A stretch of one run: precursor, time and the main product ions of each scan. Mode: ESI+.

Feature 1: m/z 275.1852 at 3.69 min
110.0600;22.5 124.0754;15.4
125.0854;14.1 136.0766;34.0
164.0717;33.0 197.1095;47.1
198.1162;41.4 211.1241;23.0
212.1321;40.7 225.1399;98.4
226.1476;80.8 227.1558;58.2
239.1574;33.0 240.1634;41.5
241.1712;100.0 242.1743;28.1
260.1275;13.1 271.1449;14.7

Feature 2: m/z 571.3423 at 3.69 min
148.0739;27.5 180.1012;6.1
202.0828;20.1 277.1683;15.7
278.1733;5.9 315.1633;8.1
321.1582;76.2 322.1650;100.0
323.1715;63.8 324.1747;13.1
402.2534;18.5 403.2560;10.2
435.2477;6.9 446.2386;57.1
447.2477;59.6 448.2585;63.7
449.2603;22.0 527.3352;5.6

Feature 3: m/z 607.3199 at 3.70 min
148.0726;12.0 202.0826;7.1
300.1846;5.7 315.0505;7.2
321.1580;34.6 322.1646;33.3
323.1725;27.2 402.2524;7.3
446.2448;38.4 447.2496;34.7
448.2560;38.9 449.2538;8.3
480.1301;14.7 482.2335;5.6
571.2360;7.2 571.3253;100.0
572.3323;37.0 573.3293;9.2

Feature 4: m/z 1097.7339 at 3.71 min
120.0836;7.1 155.0709;10.7
186.0824;4.6 204.0888;9.3
300.1927;10.1 425.2610;13.0
427.2774;6.4 549.2886;10.9
549.3410;100.0 550.3471;24.2
551.3624;5.9 557.9164;5.2
587.3014;5.4 1001.7179;4.6
1008.8859;6.3

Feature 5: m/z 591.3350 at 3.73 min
299.1398;41.2 300.1432;8.2
466.2336;100.0 467.2367;30.9
468.2393;5.0

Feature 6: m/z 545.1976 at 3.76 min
133.0647;10.5 181.0865;6.9
199.1520;9.0 257.0450;12.0
269.0417;17.0 299.1768;65.3
300.1829;100.0 377.1082;10.6
389.1016;49.6 390.1113;15.3
407.1075;7.9 424.2547;9.9
425.2615;17.1 493.9967;7.5
509.1578;43.5 510.1541;20.3
527.1681;8.9 543.2975;7.7

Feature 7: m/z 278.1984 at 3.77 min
91.0539;14.5 105.0711;25.8
117.0709;35.0 129.0715;16.4
155.0864;27.6 178.0783;27.2
179.0869;34.5 191.0866;100.0
192.0916;27.1 193.1008;15.3
203.0860;30.5 204.0952;30.5
205.1015;48.6 217.1024;12.1
218.1098;65.6 219.1144;12.3
233.1334;60.4 234.1355;14.1

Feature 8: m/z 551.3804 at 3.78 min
300.1829;6.9 301.1913;51.3
302.1948;12.2 426.2747;100.0
427.2779;32.2 428.2798;3.7

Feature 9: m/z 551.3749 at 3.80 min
300.1830;4.9 301.1920;58.8
302.1946;11.6 426.2754;100.0
427.2784;28.2 428.2813;4.2

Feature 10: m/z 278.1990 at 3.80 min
91.0552;21.5 105.0704;35.1
115.0549;12.1 117.0707;42.1
129.0706;15.2 155.0863;26.7
178.0788;28.4 179.0862;36.3
191.0869;100.0 192.0923;25.7
193.1019;15.6 203.0860;31.8
204.0937;33.6 205.1021;55.2
217.1036;11.2 218.1095;65.7
219.1145;11.9 233.1336;56.5

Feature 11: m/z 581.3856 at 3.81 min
151.0430;9.3 156.0790;8.0
257.1656;30.8 285.1605;8.4
299.1770;23.0 300.1830;56.8
301.1875;14.0 303.1918;6.2
330.1896;6.9 406.2502;6.7
408.2343;11.7 422.2435;52.9
423.2479;44.3 424.2617;100.0
425.2607;56.9 547.3275;8.3
549.3441;77.9 550.3488;33.4

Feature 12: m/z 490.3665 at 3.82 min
121.0654;5.3 161.0973;5.1
161.1335;18.3 165.0922;5.3
178.1237;4.6 255.2113;18.9
256.2150;3.8 273.2219;54.2
274.2254;10.4 383.2939;29.8
384.2979;8.3 412.3204;33.5
413.3231;9.8 430.3308;100.0
431.3342;29.7 432.3376;4.0
472.3415;15.2 473.3450;4.5

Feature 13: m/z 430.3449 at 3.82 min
121.0658;34.6 128.0698;12.0
145.0987;12.7 147.1109;10.7
161.1342;66.3 165.0886;15.7
179.1080;18.5 253.1967;11.1
255.2134;60.5 256.2109;16.0
271.2029;15.2 273.2237;100.0
274.2244;26.1 383.2913;65.1
384.3025;20.1 401.3038;15.1
412.3167;12.5 414.3361;15.7

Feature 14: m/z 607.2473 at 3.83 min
168.1029;11.3 180.1029;5.9
293.1858;6.6 294.1888;4.3
299.1379;8.1 301.1535;8.3
315.0501;100.0 316.0537;25.0
346.1922;5.6 348.2074;8.0
406.2124;7.8 421.2381;5.0
464.2199;23.4 465.2236;22.6
466.2336;6.5 480.1311;4.7
589.3036;9.2 590.3062;6.0

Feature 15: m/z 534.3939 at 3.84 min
147.1203;8.8 161.0995;5.7
161.1328;9.3 178.1278;9.6
255.2132;6.5 281.2265;20.4
299.2377;33.8 300.2421;10.0
317.2485;34.0 427.3207;30.8
428.3226;9.8 456.3463;27.4
457.3484;7.8 474.3577;100.0
475.3585;32.4 476.3647;6.4
516.3682;16.9 517.3690;6.3

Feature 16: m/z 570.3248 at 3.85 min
161.1336;16.7 255.2092;14.7
273.2217;53.6 274.2235;7.8
383.2944;39.0 384.3018;7.6
412.3185;29.6 413.3239;7.5
430.3317;100.0 431.3350;21.9
432.3425;6.3 472.3430;12.9
490.3517;60.8 491.3583;13.1
492.3661;5.3 510.2873;14.6
511.2966;5.5 552.3055;8.0

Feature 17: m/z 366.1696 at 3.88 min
182.0505;100.0 183.0533;9.8
184.0470;7.9 194.0505;7.4
250.0853;6.5 250.1136;27.8
337.2038;7.4 339.2227;13.7
357.2325;4.9

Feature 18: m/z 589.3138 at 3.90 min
180.1004;3.6 297.1256;40.5
298.1320;4.6 299.1317;6.8
344.1753;7.8 404.2014;11.1
406.2187;5.0 420.2354;6.9
421.2372;11.9 462.2050;12.5
463.2101;18.2 464.1548;7.1
464.2169;100.0 465.1362;3.4
465.2218;35.3 466.2249;11.3
558.0140;6.9

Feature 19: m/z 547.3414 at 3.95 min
229.0741;6.5 255.1518;13.4
255.1861;100.0 256.1914;24.3
299.1803;29.5 300.1839;36.7
301.1853;7.7 343.1621;9.6
350.2227;6.3 379.2575;12.3
422.2491;16.5 423.2446;12.7
424.2587;7.9 426.2745;6.3
436.2146;11.5 494.0007;7.8
545.3436;8.0 547.3362;20.4

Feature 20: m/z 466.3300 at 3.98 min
133.1013;13.4 147.1172;16.6
158.0810;18.7 159.1165;17.7
185.1354;16.8 197.1358;15.4
199.1480;21.9 209.1350;40.3
213.1666;35.1 227.1426;36.5
243.1803;13.9 319.2428;60.9
320.2498;25.3 337.2553;48.8
338.2576;15.3 412.2860;100.0
413.2902;23.0 430.2865;12.7

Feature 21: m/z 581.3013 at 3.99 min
133.0629;12.4 139.0401;8.1
151.0401;40.2 168.1041;12.6
255.1513;27.8 271.0983;93.1
272.1009;16.9 289.1077;35.5
293.1933;9.5 315.1691;12.2
329.1855;67.6 330.1932;22.6
422.2456;100.0 423.2433;14.6
455.2778;30.5 547.3257;26.9
548.3363;16.0 579.2551;9.5

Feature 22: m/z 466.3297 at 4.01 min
119.0879;16.4 147.1178;18.4
158.0812;19.5 159.1163;19.5
161.1337;16.4 185.1318;19.8
199.1504;47.1 209.1357;47.6
211.1502;24.8 213.1661;42.4
227.1460;45.5 227.1783;24.0
237.1635;17.0 319.2428;63.6
337.2536;100.0 338.2576;25.9
412.2846;95.8 413.2903;16.7

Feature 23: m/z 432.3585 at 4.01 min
112.0772;16.4 124.1132;4.2
159.1221;3.1 161.1346;6.3
162.1285;4.8 255.2137;6.0
271.2090;6.4 273.2208;8.6
412.3203;13.6 413.3266;3.8
414.3359;100.0 415.3410;35.4
416.3455;4.8 430.3339;8.4

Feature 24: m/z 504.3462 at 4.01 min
100.0373;8.4 147.1160;6.7
161.1322;28.5 164.1083;7.1
170.0840;14.2 179.0731;7.8
196.0972;9.0 198.1201;6.5
210.1111;9.0 255.2108;32.5
273.2227;100.0 274.2266;34.8
415.2818;11.4 426.3015;11.2
444.3118;80.7 445.3121;28.6
486.2460;7.8 486.3183;12.2

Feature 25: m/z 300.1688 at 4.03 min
103.0553;14.0 131.0506;11.9
131.0882;6.2 138.0939;6.2
141.0710;94.4 142.0760;5.3
145.1050;5.0 149.0611;6.2
151.1003;5.3 159.0459;6.2
159.0763;4.7 169.0654;100.0
170.0709;11.5 173.0600;4.8
187.0753;14.0 197.0630;19.1
213.0818;6.0 215.0715;22.8

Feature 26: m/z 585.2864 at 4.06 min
174.0938;7.3 241.1301;9.5
267.1092;22.2 268.1251;7.4
282.1138;16.4 283.1140;7.3
285.1248;80.7 286.1261;18.5
287.1399;35.4 297.1169;7.1
299.1386;100.0 300.1429;21.5
413.1750;7.0 558.0172;21.5
568.2486;26.2 569.2477;14.7
582.2820;11.4 583.2690;9.5

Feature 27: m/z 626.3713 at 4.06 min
339.2707;5.3 414.3014;21.5
415.3021;9.7 477.9909;4.6
478.9902;5.9 540.0077;3.2
541.0054;8.7 542.0087;5.5
559.0160;3.5 622.0324;3.7
623.0325;100.0 624.0322;37.8

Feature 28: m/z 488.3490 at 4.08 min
135.0805;6.7 159.1191;4.4
161.0967;10.0 161.1330;29.0
165.0918;8.0 178.1267;5.1
253.1920;6.7 271.2068;66.5
272.2101;15.5 381.2796;31.9
382.2847;9.0 410.3051;44.1
411.3078;22.9 428.3174;100.0
429.3200;29.5 430.3276;4.7
470.3260;9.7 471.3249;5.0

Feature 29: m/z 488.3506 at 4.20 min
121.0658;6.0 161.0967;6.2
161.1335;21.4 165.0917;5.2
178.1245;3.5 253.1960;3.7
271.2064;72.4 272.2087;15.3
381.2782;34.8 382.2831;10.1
392.2940;3.1 410.3059;37.3
411.3075;11.9 428.3151;100.0
429.3197;28.9 430.3212;3.9
470.3245;11.8 471.3300;4.1

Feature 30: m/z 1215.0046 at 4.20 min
120.0836;9.8 138.0562;13.6
141.0561;8.1 155.0724;34.6
167.0378;14.4 173.0835;15.8
186.0765;37.4 189.0938;9.9
197.0441;11.6 204.0853;37.7
213.1152;12.0 215.0545;9.7
217.0797;16.8 256.0870;9.0
274.0941;100.0 275.0865;12.5
292.1049;32.5 495.1736;12.4

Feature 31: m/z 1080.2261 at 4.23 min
126.0568;18.4 138.0582;15.0
144.0687;22.8 150.0547;10.9
155.0737;21.3 161.0948;14.9
167.0346;24.0 171.1134;12.0
173.0772;12.3 189.0910;15.3
197.0417;23.1 204.0888;24.5
215.0565;12.8 217.0833;43.3
274.0932;100.0 275.0943;18.6
288.1237;15.2 292.0987;44.3

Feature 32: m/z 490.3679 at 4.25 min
147.1180;10.9 161.1332;25.9
178.1234;11.5 255.2124;37.4
271.2060;37.1 272.2099;13.8
273.2210;49.2 274.2263;10.5
381.2760;12.8 383.2924;25.2
410.3105;16.1 412.3205;37.5
428.3144;43.7 429.3188;14.6
430.3311;100.0 431.3336;30.2
472.3394;18.9 488.3345;15.2

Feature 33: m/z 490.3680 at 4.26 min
121.0650;7.0 147.1184;7.6
161.0976;8.0 161.1341;15.4
165.0911;8.5 178.1232;7.8
255.2109;48.1 256.2129;9.4
271.2084;8.7 273.2226;67.8
274.2282;10.9 383.2929;37.6
384.3003;10.1 412.3206;35.2
413.3228;13.3 430.3311;100.0
431.3331;31.2 472.3400;18.6

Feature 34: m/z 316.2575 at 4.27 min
85.0294;100.0 144.1032;35.9
257.1743;15.6 288.0564;4.8

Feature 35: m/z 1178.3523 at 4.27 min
126.0551;17.6 138.0572;11.4
144.0681;8.5 167.0351;16.0
168.0663;9.1 186.0785;39.9
189.0875;10.7 197.0470;15.9
204.0865;45.9 217.0825;28.8
256.0821;13.2 274.0927;100.0
275.0957;13.3 288.1194;19.6
292.1052;22.4 316.1165;9.5
366.1424;8.0 1097.6100;8.7

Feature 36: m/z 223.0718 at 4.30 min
133.0126;10.5 169.0380;19.0
176.9907;13.9 191.0036;68.8
192.0043;10.6 196.9803;19.0
207.0326;66.3 208.0393;17.8
209.0131;100.0 212.9792;11.1
214.9833;12.3

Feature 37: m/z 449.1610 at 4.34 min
86.0568;6.0 105.0740;5.0
129.0751;5.1 137.0539;4.7
171.1157;4.8 197.1331;7.3
223.0895;4.7 258.0350;17.2
286.0268;100.0 287.0325;35.9
288.0233;33.0 304.0403;4.8
316.0475;4.8 318.0560;14.6
320.0502;10.0 364.0952;17.7
429.3084;5.9 446.3566;6.4

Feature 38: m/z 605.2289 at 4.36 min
126.0912;3.1 166.0926;3.2
168.1046;3.2 289.1601;4.3
290.1585;3.5 315.0475;15.1
406.0882;17.4 407.0999;5.1
478.1161;3.9 479.1149;13.0
480.1292;100.0 480.2488;9.1
481.1349;28.2 482.1421;6.1

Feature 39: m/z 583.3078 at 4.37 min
249.0876;7.5 251.0945;7.4
277.1225;7.0 455.9869;7.8
475.9793;6.5 479.2986;7.3
505.2636;6.8 521.2903;41.4
522.2766;9.2 522.3018;13.5
523.2679;100.0 524.2805;31.2
537.2917;9.1 540.3058;7.4
558.0165;19.8 565.2877;69.6
566.2752;38.8 567.2988;7.1

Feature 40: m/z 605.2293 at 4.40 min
315.0485;13.9 406.0943;3.9
479.1231;6.8 480.1283;100.0
481.1311;27.6 482.1391;3.6

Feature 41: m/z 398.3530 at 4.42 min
98.0970;100.0

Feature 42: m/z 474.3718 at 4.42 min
131.0852;4.9 147.1174;6.4
149.0974;15.1 159.1184;4.6
161.1336;31.6 162.1331;6.8
163.1134;9.3 255.2112;27.6
256.2152;6.6 273.2219;98.5
274.2256;22.9 385.3105;25.0
386.3127;7.4 396.3272;15.8
397.3216;5.0 414.3363;100.0
415.3406;27.6 456.3468;11.4

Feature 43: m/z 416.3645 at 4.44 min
107.0888;6.6 109.1018;7.7
114.0924;9.6 126.1276;6.7
143.0813;5.4 145.1001;8.2
147.1184;12.1 159.1190;12.5
161.1337;97.8 162.1379;13.3
173.1338;8.1 215.1749;5.5
255.2113;85.5 256.2149;19.9
273.2213;100.0 274.2251;19.7
398.3392;99.4 399.3459;32.4

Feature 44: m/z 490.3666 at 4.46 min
121.0655;5.0 147.1177;5.0
161.0977;5.1 161.1336;8.3
165.0921;5.3 178.1237;5.5
255.2116;35.4 256.2155;6.1
273.2220;51.9 274.2259;9.0
383.2941;28.5 384.2981;7.6
412.3203;32.8 413.3230;9.5
430.3307;100.0 431.3342;29.2
472.3415;15.7 473.3454;5.6

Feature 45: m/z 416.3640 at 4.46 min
107.0873;5.1 114.0919;6.6
124.1127;9.8 126.1279;9.8
135.1188;6.2 145.1021;5.8
147.1179;15.8 159.1175;10.1
161.1335;89.0 162.1367;10.7
163.1120;4.7 173.1330;7.2
255.2115;63.0 256.2162;14.1
273.2219;100.0 274.2253;16.5
398.3412;88.5 399.3431;27.0

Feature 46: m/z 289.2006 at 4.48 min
199.0892;48.0 200.0924;12.3
213.1008;50.7 214.1126;20.1
215.1532;18.4 225.1165;11.0
227.1158;11.0 228.1276;73.4
229.1353;26.8 230.1365;9.0
242.1403;7.8 243.1512;100.0
244.1568;8.1 257.1601;18.0
258.1751;43.7 259.1433;35.4
259.1765;11.8 260.1564;7.8

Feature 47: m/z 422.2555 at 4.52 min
108.0805;4.0 130.0656;100.0
131.0710;8.0 150.0919;6.3
168.1040;38.6 169.1041;3.2
180.1034;29.2 275.1790;3.6
293.1841;5.3 295.1451;5.3

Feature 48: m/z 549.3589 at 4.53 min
227.1601;4.3 245.1671;11.4
257.1638;19.2 258.1744;4.4
285.1613;18.9 286.1644;3.4
299.1789;22.0 300.1810;69.7
301.1884;8.1 406.2515;3.8
422.2435;4.3 423.2576;3.8
424.2596;100.0 425.2643;40.1
426.2772;9.1 494.0038;6.2
531.3443;4.3 547.3591;7.1

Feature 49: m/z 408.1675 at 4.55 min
206.0854;8.0 207.0896;3.5
235.0863;5.4 263.0827;100.0
264.0855;18.4 281.0940;21.8
282.0982;6.1 291.0793;6.8
309.0863;15.8 362.1512;3.4

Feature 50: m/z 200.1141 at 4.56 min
106.0653;13.2 107.0735;12.6
108.0458;14.8 109.0530;100.0
110.0567;10.9 156.0834;6.4
169.0886;4.4

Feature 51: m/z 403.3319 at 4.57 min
105.0735;3.4 109.1022;3.2
143.0876;3.7 145.1030;6.9
159.1171;5.6 171.1208;3.9
187.1467;3.2 199.1490;3.3
200.1578;4.7 201.1607;5.2
254.2108;4.4 281.1673;4.9
331.9687;4.2 385.3136;7.2
395.9661;3.9 400.3179;5.5
400.3553;56.3 401.3611;100.0

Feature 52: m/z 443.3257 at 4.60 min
108.0466;18.7 119.0857;22.3
125.0699;23.0 135.0813;22.1
137.0705;100.0 165.0892;45.1
166.0957;18.7 203.1061;66.1
241.1407;18.1 242.1173;23.7
255.2088;27.4 270.1123;28.5
286.1048;27.9 287.1412;47.1
319.1851;33.9 410.3098;18.3
426.2275;40.0 427.2287;17.4

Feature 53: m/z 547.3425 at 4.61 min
255.1499;38.5 256.1535;6.5
422.2436;100.0 423.2471;27.9
424.2512;3.7

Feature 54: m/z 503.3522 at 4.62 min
179.0777;3.6 210.1129;3.0
241.1726;3.6 255.1873;100.0
256.1927;49.4 257.2003;9.3
273.2223;7.5 379.2617;10.0
380.2651;9.5 415.2824;3.4
444.3122;5.5

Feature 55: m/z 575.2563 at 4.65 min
126.0957;11.6 145.0981;5.8
166.0888;6.5 180.1022;7.7
181.0415;4.8 269.1447;5.6
271.1072;5.3 302.1756;7.6
305.1276;6.9 330.0973;57.6
331.1031;16.1 332.1055;4.7
450.0725;6.4 450.1558;100.0
451.1598;27.8 452.1617;5.2
572.0356;6.6 573.3066;6.6

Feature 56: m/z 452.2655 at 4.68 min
105.0720;5.2 110.0679;5.0
132.0832;9.6 145.0520;5.8
160.0762;100.0 161.0834;13.6
161.1384;5.8 168.1047;17.4
180.1061;11.6 181.1047;4.8
195.0809;5.0 215.1835;4.4
321.2287;5.4 325.1538;4.4
363.3036;4.6

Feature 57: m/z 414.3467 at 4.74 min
107.0879;5.1 114.0939;9.8
119.0857;5.3 123.0835;7.4
124.1148;6.2 126.1267;8.4
149.1289;5.7 159.1116;5.7
161.1331;75.4 213.1662;6.2
253.1958;17.7 255.2114;20.5
271.2065;100.0 272.2071;16.1
273.2202;15.4 396.3257;58.1
397.3308;23.8 398.3386;11.6

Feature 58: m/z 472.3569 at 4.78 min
121.1044;7.2 131.0856;6.4
149.0982;26.6 161.1351;16.5
162.1314;12.1 163.1137;11.7
253.1916;9.2 271.2072;100.0
272.2059;27.4 273.2190;7.3
355.2610;7.0 383.2885;30.4
394.3137;25.0 395.3132;8.1
412.2661;7.7 412.3184;53.9
413.3252;18.4 454.3324;8.1

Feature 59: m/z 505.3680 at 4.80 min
143.0845;3.1 147.1172;3.4
241.1714;7.7 255.1864;79.5
256.1921;100.0 257.1966;15.3
258.1985;3.1 380.2704;15.3
381.2755;21.3 382.2895;5.4
503.3148;4.6 503.3383;5.5

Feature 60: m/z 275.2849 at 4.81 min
88.0795;9.9 95.0876;10.9
102.0928;22.5 106.0856;27.7
107.0882;5.1 212.2354;7.5
213.2448;5.4 213.9203;10.5
230.2513;21.3 256.2635;100.0
257.2666;20.9

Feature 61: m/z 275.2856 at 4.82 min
88.0766;26.3 102.0944;19.3
106.0871;44.8 108.0848;5.9
117.0651;5.2 165.9046;6.1
201.9198;5.7 212.2476;8.5
230.2471;15.2 238.2555;5.3
256.2636;100.0 257.2653;22.0

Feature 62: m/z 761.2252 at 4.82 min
86.1001;5.6 130.0443;5.5
137.0233;9.3 155.0655;6.8
187.1489;5.3 207.0764;6.9
226.0440;5.8 233.0398;5.3
269.0775;5.3 311.1360;5.4
344.2147;5.4 409.1570;9.9
565.1606;6.7 624.1689;100.0
625.1723;15.1 626.1633;21.3
627.1776;20.5 628.1741;6.8

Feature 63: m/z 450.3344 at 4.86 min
147.1174;20.0 158.0804;28.2
161.1333;37.0 163.1143;18.1
175.1493;36.8 177.1303;19.3
189.1650;29.5 199.1508;17.7
201.1644;64.6 211.1494;23.6
213.1644;25.6 215.1820;47.0
238.1440;17.6 321.2578;49.3
339.2684;95.6 340.2701;24.8
414.2997;100.0 415.3038;26.2

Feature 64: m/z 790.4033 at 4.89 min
103.0622;6.9 105.0696;32.0
121.0676;12.9 129.0576;14.7
183.1505;5.8 248.1323;4.4
249.1108;5.8 267.1223;18.6
347.1315;4.8 387.1842;17.6
388.1826;9.5 409.1631;100.0
410.1636;20.9 488.2590;5.0
710.9084;5.1

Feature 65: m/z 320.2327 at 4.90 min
97.0586;17.0 123.0458;100.0
147.0807;19.6 149.0581;59.4
173.1257;17.0 180.0990;24.0
210.1846;17.9 256.2624;45.1

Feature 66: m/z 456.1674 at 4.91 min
133.1019;3.6 147.1192;3.2
173.1312;3.5 205.0773;3.4
206.0853;3.1 262.0746;3.1
263.0818;100.0 264.0855;14.3
281.0936;43.8 282.0969;7.8
287.2412;3.2 291.0749;4.7
309.0868;24.4 310.0955;6.9
400.3279;3.8

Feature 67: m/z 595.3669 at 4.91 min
180.1028;100.0 181.1065;12.5
303.1720;18.2 345.1786;4.4
470.2629;6.7

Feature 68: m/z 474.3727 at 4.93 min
147.1182;11.1 149.0977;29.7
159.1197;8.8 161.1351;19.2
162.1373;10.9 163.1159;16.9
255.2117;60.3 256.2163;19.7
271.2064;31.0 273.2225;98.5
274.2242;30.1 385.3072;37.4
395.3077;9.7 397.3397;8.3
412.3127;11.5 414.2763;13.3
414.3381;100.0 415.3427;27.1

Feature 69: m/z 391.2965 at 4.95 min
107.0866;22.2 119.0854;16.9
121.1021;23.7 133.1029;22.0
147.1188;28.7 159.1194;22.6
161.1334;19.3 187.1503;21.7
199.1489;25.9 201.1650;25.5
213.1651;26.0 215.1802;100.0
216.1837;21.0 261.1885;18.5
309.2583;30.4 327.2690;68.0
337.2520;21.4 355.2628;25.6

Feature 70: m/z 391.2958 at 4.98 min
107.0858;15.1 119.0866;12.8
121.1011;13.1 133.1021;18.1
145.1027;22.5 147.1167;28.1
159.1191;19.5 161.1341;16.6
199.1479;22.1 201.1648;29.4
213.1629;19.5 215.1801;100.0
216.1847;16.8 309.2572;20.9
327.2684;46.0 328.2722;12.0
337.2522;13.9 355.2615;21.4

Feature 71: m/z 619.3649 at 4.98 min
148.0751;9.7 202.0854;54.7
289.9450;6.8 315.1682;94.9
316.1721;16.7 327.1687;25.0
331.9546;11.6 351.9615;7.4
393.9708;17.8 413.9760;13.1
415.9737;15.0 455.9875;17.2
457.9832;6.9 475.9947;20.0
477.9889;36.0 540.0063;100.0
541.0074;7.2 558.0172;33.5

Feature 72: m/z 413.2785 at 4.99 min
104.0168;47.5 121.0904;69.5
131.0868;76.2 139.9616;48.8
145.1015;50.0 161.1348;53.0
173.1238;47.0 180.1013;100.0
237.1136;51.8 269.0882;51.2
402.2863;48.2

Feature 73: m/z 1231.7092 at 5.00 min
111.0465;7.6 155.0723;21.4
199.0990;12.1 213.1128;11.6
217.1035;14.0 249.1408;7.2
331.1243;7.4 349.1465;10.4
367.1486;18.3 456.2124;14.3
457.2165;8.2 510.2253;52.7
511.2251;18.1 635.2400;7.7
635.3087;100.0 636.3096;73.4
637.3454;7.4 639.3000;8.5

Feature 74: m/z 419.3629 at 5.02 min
95.0901;7.6 133.1039;14.3
135.1170;8.7 145.1035;7.5
147.1164;15.6 149.1345;7.1
159.1178;17.0 161.1338;17.5
177.1651;8.9 201.1632;14.5
206.0831;8.2 213.1626;7.3
215.1822;11.1 263.0824;100.0
273.2228;10.7 281.0972;20.0
283.2402;6.3 309.0878;16.2

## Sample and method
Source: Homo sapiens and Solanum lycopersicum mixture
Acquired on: maXis
Material: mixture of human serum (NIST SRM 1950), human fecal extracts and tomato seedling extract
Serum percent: 50
Extract: 70/30 methanol/water, SPE Oasis HLB
Study: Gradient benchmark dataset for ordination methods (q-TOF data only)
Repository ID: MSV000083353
